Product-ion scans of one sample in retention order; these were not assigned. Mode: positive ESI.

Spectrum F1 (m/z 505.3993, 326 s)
- 59.063 : 39
- 114.067 : 1
- 115.084 : 3
- 123.119 : 1
- 149.019 : 4
- 366.357 : 7
- 422.247 : 2
- 432.386 : 20
- 432.404 : 8
- 445.361 : 4
- 461.325 : 3
- 505.405 : 100

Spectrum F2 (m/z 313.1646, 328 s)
- 65.042 : 6
- 91.056 : 75
- 149.024 : 100
- 183.104 : 3
- 184.106 : 5
- 205.086 : 22
- 240.141 : 4

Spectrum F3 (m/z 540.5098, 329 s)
- 59.063 : 33
- 100.114 : 4
- 177.115 : 3
- 327.207 : 2
- 367.185 : 11
- 464.443 : 10
- 523.347 : 8
- 540.506 : 100

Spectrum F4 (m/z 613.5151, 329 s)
- 59.066 : 1
- 88.115 : 3
- 132.136 : 6
- 163.116 : 2
- 281.058 : 5
- 327.290 : 13
- 335.116 : 5
- 381.311 : 6
- 457.001 : 2
- 488.065 : 6
- 519.486 : 9
- 596.496 : 2
- 613.521 : 100

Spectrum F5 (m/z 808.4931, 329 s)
- 86.060 : 1
- 164.009 : 1
- 184.072 : 4
- 385.269 : 1
- 623.505 : 8
- 625.515 : 1
- 645.505 : 1
- 649.515 : 4
- 667.469 : 17
- 710.587 : 1
- 723.544 : 1
- 765.415 : 2
- 765.447 : 9
- 790.527 : 5
- 790.556 : 4
- 791.533 : 1
- 791.559 : 1
- 808.490 : 100

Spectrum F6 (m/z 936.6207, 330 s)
- 184.073 : 8
- 751.565 : 89
- 878.570 : 100

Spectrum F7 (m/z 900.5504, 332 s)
- 695.504 : 1
- 717.485 : 18
- 841.478 : 17
- 897.675 : 1
- 900.551 : 100

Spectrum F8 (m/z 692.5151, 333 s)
- 184.073 : 100
- 185.073 : 16
- 185.083 : 5
- 186.076 : 14
- 313.264 : 7
- 313.275 : 4
- 328.949 : 4
- 342.949 : 5
- 419.259 : 5
- 577.505 : 49
- 577.531 : 28
- 577.557 : 4

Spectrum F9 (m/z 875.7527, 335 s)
- 184.073 : 55
- 185.074 : 6
- 368.180 : 5
- 503.192 : 15
- 623.487 : 8
- 690.641 : 12
- 816.457 : 18
- 832.434 : 5
- 854.550 : 22
- 854.569 : 32
- 854.598 : 19
- 855.526 : 5
- 855.579 : 100
- 855.626 : 5
- 856.570 : 25
- 858.542 : 10

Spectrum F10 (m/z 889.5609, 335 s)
- 184.074 : 12
- 550.324 : 3
- 717.478 : 13
- 841.481 : 13
- 878.568 : 100
- 879.574 : 9
- 880.573 : 15
- 881.581 : 11
- 882.578 : 7
- 889.558 : 18

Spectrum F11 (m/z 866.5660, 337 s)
- 184.074 : 21
- 677.552 : 9
- 695.502 : 30
- 696.505 : 26
- 697.511 : 9
- 836.520 : 43
- 837.526 : 41
- 849.560 : 2
- 866.566 : 100

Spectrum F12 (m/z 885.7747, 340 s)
- 184.074 : 3
- 605.543 : 8
- 696.509 : 3
- 698.524 : 4
- 699.523 : 4
- 699.549 : 5
- 700.536 : 100
- 702.510 : 14
- 826.499 : 3
- 868.572 : 6
- 878.563 : 23

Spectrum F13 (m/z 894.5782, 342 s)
- 695.503 : 77
- 836.521 : 82
- 894.577 : 100

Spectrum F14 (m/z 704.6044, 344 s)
- 125.000 : 3
- 184.074 : 100
- 185.077 : 18
- 686.568 : 4

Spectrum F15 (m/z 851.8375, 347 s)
- 184.074 : 12
- 651.535 : 100
- 652.538 : 96
- 695.499 : 5
- 696.504 : 69
- 793.560 : 9
- 833.589 : 5
- 834.564 : 35

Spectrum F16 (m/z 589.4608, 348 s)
- 59.066 : 8
- 123.117 : 6
- 143.117 : 9
- 186.135 : 14
- 516.430 : 6
- 516.451 : 23
- 589.469 : 100

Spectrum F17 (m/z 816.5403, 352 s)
- 341.306 : 7
- 627.534 : 100
- 629.542 : 3
- 631.544 : 6
- 675.520 : 6
- 799.546 : 11

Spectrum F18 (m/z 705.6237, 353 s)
- 125.000 : 4
- 184.074 : 100
- 185.077 : 42
- 186.078 : 19
- 687.570 : 7
- 703.331 : 4

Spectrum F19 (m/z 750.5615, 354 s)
- 184.074 : 11
- 609.486 : 77
- 750.556 : 100

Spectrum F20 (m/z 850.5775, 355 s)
- 184.073 : 9
- 343.195 : 1
- 649.520 : 1
- 651.534 : 23
- 653.555 : 1
- 665.547 : 8
- 695.498 : 8
- 697.518 : 3
- 763.462 : 7
- 790.535 : 1
- 792.558 : 5
- 832.585 : 3
- 847.809 : 1
- 850.588 : 100

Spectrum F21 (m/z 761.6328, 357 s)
- 184.073 : 40
- 620.470 : 5
- 703.575 : 100

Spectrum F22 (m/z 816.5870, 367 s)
- 631.556 : 5
- 673.518 : 8
- 674.522 : 15
- 675.525 : 100
- 807.567 : 4
- 808.575 : 4

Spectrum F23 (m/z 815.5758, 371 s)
- 184.074 : 19
- 630.552 : 12
- 674.521 : 38
- 806.568 : 100
- 807.571 : 94

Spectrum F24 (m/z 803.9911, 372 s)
- 184.074 : 29
- 367.211 : 5
- 623.501 : 4
- 661.518 : 6
- 662.515 : 100
- 782.551 : 22
- 782.590 : 5
- 783.563 : 11
- 783.582 : 16
- 784.575 : 30
- 784.604 : 20

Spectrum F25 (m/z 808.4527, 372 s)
- 125.000 : 6
- 184.073 : 100
- 185.076 : 46
- 186.077 : 21
- 805.997 : 14

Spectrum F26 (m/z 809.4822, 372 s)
- 124.999 : 3
- 184.073 : 100
- 185.076 : 43
- 186.078 : 29
- 187.081 : 3
- 806.994 : 9

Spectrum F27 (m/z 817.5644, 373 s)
- 184.073 : 20
- 550.328 : 3
- 632.559 : 3
- 645.482 : 9
- 674.526 : 4
- 675.531 : 6
- 676.536 : 30
- 734.557 : 5
- 759.578 : 16
- 769.475 : 15
- 806.568 : 85
- 807.578 : 8
- 808.582 : 6
- 809.576 : 6
- 817.560 : 100

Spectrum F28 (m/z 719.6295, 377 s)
- 184.074 : 100
- 185.077 : 32
- 186.078 : 14
- 701.587 : 4

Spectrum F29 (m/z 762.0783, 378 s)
- 125.003 : 4
- 184.074 : 100
- 185.077 : 31
- 186.078 : 18
- 187.080 : 3
- 577.529 : 3
- 621.480 : 3
- 621.509 : 6
- 719.451 : 6
- 758.566 : 6
- 759.128 : 5

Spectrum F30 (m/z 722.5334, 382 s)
- 184.074 : 85
- 185.077 : 24
- 186.078 : 10
- 266.284 : 6
- 279.269 : 5
- 359.258 : 100
- 361.274 : 8
- 362.245 : 12
- 364.262 : 61
- 482.265 : 9
- 581.492 : 42
- 704.504 : 6
- 720.249 : 4

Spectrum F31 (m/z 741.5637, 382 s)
- 313.275 : 9
- 314.278 : 8
- 599.503 : 13
- 600.506 : 100

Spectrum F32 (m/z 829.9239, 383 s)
- 146.980 : 8
- 184.073 : 47
- 600.513 : 17
- 601.494 : 12
- 601.528 : 16
- 645.489 : 28
- 646.484 : 100
- 688.550 : 13
- 734.547 : 9
- 742.529 : 25
- 770.486 : 62
- 771.490 : 7
- 771.513 : 10
- 784.572 : 10
- 807.576 : 10
- 808.582 : 84
- 809.586 : 68
- 810.605 : 25

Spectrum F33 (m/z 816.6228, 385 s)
- 184.073 : 4
- 675.531 : 100
- 758.567 : 30

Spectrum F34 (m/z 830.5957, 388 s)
- 146.981 : 4
- 184.073 : 12
- 625.519 : 9
- 647.499 : 99
- 771.491 : 100

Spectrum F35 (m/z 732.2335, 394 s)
- 125.000 : 5
- 184.073 : 100
- 185.076 : 19
- 714.600 : 6
- 730.271 : 4

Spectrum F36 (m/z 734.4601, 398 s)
- 86.099 : 6
- 125.001 : 14
- 166.063 : 3
- 184.074 : 100
- 184.859 : 11
- 184.967 : 7
- 185.066 : 11
- 185.169 : 9
- 478.330 : 8
- 496.341 : 13
- 551.504 : 5
- 732.229 : 28

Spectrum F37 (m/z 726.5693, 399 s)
- 203.180 : 5
- 266.284 : 5
- 267.288 : 6
- 270.232 : 4
- 279.270 : 4
- 280.271 : 4
- 361.275 : 57
- 362.278 : 100
- 363.281 : 73
- 364.262 : 45
- 365.266 : 64
- 366.268 : 34
- 485.286 : 9
- 486.289 : 9
- 583.508 : 6
- 584.515 : 9
- 585.518 : 70
- 708.523 : 12

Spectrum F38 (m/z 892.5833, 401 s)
- 184.074 : 9
- 751.565 : 62
- 761.597 : 5
- 832.537 : 13
- 834.600 : 100
- 892.589 : 88

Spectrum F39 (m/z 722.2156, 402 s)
- 184.075 : 100
- 185.079 : 27
- 359.260 : 39
- 364.261 : 34
- 551.501 : 30
- 552.510 : 24
- 553.512 : 93
- 579.515 : 18
- 579.557 : 18
- 580.523 : 29
- 580.551 : 10
- 580.620 : 8
- 581.512 : 12
- 581.522 : 16
- 581.542 : 33
- 607.554 : 15
- 679.456 : 22
- 692.522 : 20

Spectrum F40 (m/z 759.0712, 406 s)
- 124.999 : 3
- 184.074 : 100
- 185.077 : 10
- 734.572 : 14
- 735.572 : 10
- 756.551 : 16
- 757.550 : 13
- 759.061 : 7

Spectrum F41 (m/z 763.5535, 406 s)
- 125.000 : 3
- 184.074 : 100
- 185.077 : 46
- 186.078 : 35
- 187.081 : 5
- 761.156 : 7

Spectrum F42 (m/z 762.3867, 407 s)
- 125.001 : 5
- 184.074 : 100
- 185.077 : 42
- 186.079 : 18
- 760.158 : 9

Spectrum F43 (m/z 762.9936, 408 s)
- 125.000 : 5
- 184.074 : 100
- 185.077 : 30
- 186.079 : 12
- 760.155 : 3

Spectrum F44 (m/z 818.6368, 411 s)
- 184.073 : 16
- 633.586 : 4
- 677.550 : 55
- 760.585 : 100

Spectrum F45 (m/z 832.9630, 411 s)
- 125.003 : 7
- 184.073 : 100
- 367.187 : 29
- 503.185 : 16
- 506.374 : 6
- 550.329 : 11
- 649.534 : 8
- 651.538 : 40
- 652.535 : 11
- 686.262 : 7
- 690.913 : 13
- 773.452 : 14
- 787.462 : 43
- 788.465 : 13
- 788.479 : 6
- 811.023 : 11
- 811.523 : 5
- 830.488 : 11

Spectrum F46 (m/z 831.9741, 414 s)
- 184.074 : 55
- 185.075 : 5
- 367.194 : 5
- 603.539 : 6
- 649.528 : 7
- 651.536 : 4
- 744.549 : 11
- 744.575 : 4
- 773.490 : 3
- 773.518 : 6
- 786.586 : 3
- 788.439 : 5
- 788.489 : 5
- 810.577 : 20
- 810.608 : 48
- 811.608 : 100
- 812.559 : 4
- 812.616 : 28

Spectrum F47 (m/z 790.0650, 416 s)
- 124.999 : 5
- 184.074 : 100
- 185.077 : 42
- 186.078 : 25
- 187.078 : 4
- 605.555 : 12
- 627.528 : 4
- 628.534 : 4
- 649.521 : 30
- 652.537 : 3
- 747.490 : 10
- 769.562 : 4
- 787.087 : 4

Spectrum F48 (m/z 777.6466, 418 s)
- 184.073 : 61
- 364.262 : 25
- 365.264 : 17
- 385.274 : 80
- 386.278 : 98
- 392.293 : 49
- 393.296 : 41
- 413.306 : 43
- 414.309 : 59
- 509.286 : 7
- 537.321 : 5
- 627.534 : 9
- 628.540 : 8
- 635.538 : 7
- 636.542 : 100
- 759.549 : 11
- 768.553 : 10
- 769.559 : 10

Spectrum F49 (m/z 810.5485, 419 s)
- 86.099 : 4
- 125.001 : 10
- 184.074 : 100
- 184.857 : 4
- 184.963 : 6
- 185.169 : 4
- 524.371 : 8
- 526.329 : 3
- 808.014 : 23

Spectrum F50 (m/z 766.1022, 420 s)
- 184.071 : 30
- 339.282 : 5
- 362.276 : 6
- 387.295 : 8
- 388.279 : 5
- 580.534 : 10
- 581.535 : 14
- 624.513 : 29
- 624.546 : 23
- 624.592 : 6
- 625.483 : 13
- 625.526 : 100
- 651.518 : 24
- 651.543 : 18
- 723.478 : 16
- 749.486 : 7
- 749.521 : 9
- 764.126 : 9

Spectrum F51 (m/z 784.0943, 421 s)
- 184.073 : 100
- 478.332 : 7
- 600.488 : 7
- 600.512 : 5
- 601.512 : 11
- 628.531 : 9
- 629.557 : 6
- 724.495 : 13
- 724.537 : 8
- 725.490 : 21
- 734.579 : 20
- 735.560 : 12
- 735.583 : 6
- 756.528 : 11
- 756.557 : 7
- 760.583 : 7
- 764.462 : 6
- 782.567 : 8

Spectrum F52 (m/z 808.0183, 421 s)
- 125.001 : 3
- 184.072 : 100
- 185.074 : 10
- 652.538 : 12
- 665.571 : 3
- 666.551 : 52
- 734.586 : 4
- 749.578 : 10
- 749.600 : 5
- 760.567 : 7
- 761.591 : 10
- 762.595 : 13
- 783.608 : 4
- 786.605 : 21
- 787.599 : 24
- 788.609 : 20

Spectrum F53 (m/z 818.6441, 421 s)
- 184.072 : 17
- 633.579 : 8
- 677.548 : 72
- 760.586 : 100

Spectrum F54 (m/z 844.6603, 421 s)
- 184.073 : 13
- 659.597 : 7
- 703.563 : 18
- 786.600 : 100

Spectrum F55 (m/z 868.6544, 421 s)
- 184.073 : 10
- 683.596 : 3
- 810.600 : 100
- 868.653 : 22

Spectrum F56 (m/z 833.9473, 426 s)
- 184.074 : 100
- 628.542 : 10
- 649.497 : 7
- 650.515 : 93
- 718.570 : 15
- 718.594 : 11
- 734.538 : 5
- 734.565 : 22
- 746.587 : 30
- 760.578 : 12
- 774.517 : 83
- 775.597 : 45
- 775.634 : 6
- 810.617 : 15
- 812.614 : 11
- 813.592 : 6
- 830.873 : 14
- 830.936 : 5

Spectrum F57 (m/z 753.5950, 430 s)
- 203.178 : 6
- 294.317 : 6
- 295.320 : 4
- 307.299 : 5
- 308.304 : 5
- 361.274 : 90
- 362.277 : 100
- 364.260 : 12
- 365.263 : 9
- 389.305 : 21
- 390.309 : 30
- 392.293 : 72
- 393.296 : 63
- 484.283 : 7
- 485.287 : 11
- 611.537 : 5
- 612.543 : 79
- 735.549 : 12

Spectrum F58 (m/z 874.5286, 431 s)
- 367.194 : 7
- 787.601 : 12
- 814.504 : 100
- 874.537 : 10

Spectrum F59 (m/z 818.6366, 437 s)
- 184.073 : 23
- 633.576 : 4
- 677.555 : 5
- 758.499 : 15
- 760.584 : 100

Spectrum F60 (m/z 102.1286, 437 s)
- 58.068 : 3
- 60.047 : 58
- 60.085 : 31
- 102.130 : 100

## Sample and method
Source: Mus musculus
Study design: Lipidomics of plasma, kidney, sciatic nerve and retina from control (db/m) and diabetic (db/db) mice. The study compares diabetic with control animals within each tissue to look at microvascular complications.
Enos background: +/+
Material: retina
Health: diabetic
Genotype: db/db
Data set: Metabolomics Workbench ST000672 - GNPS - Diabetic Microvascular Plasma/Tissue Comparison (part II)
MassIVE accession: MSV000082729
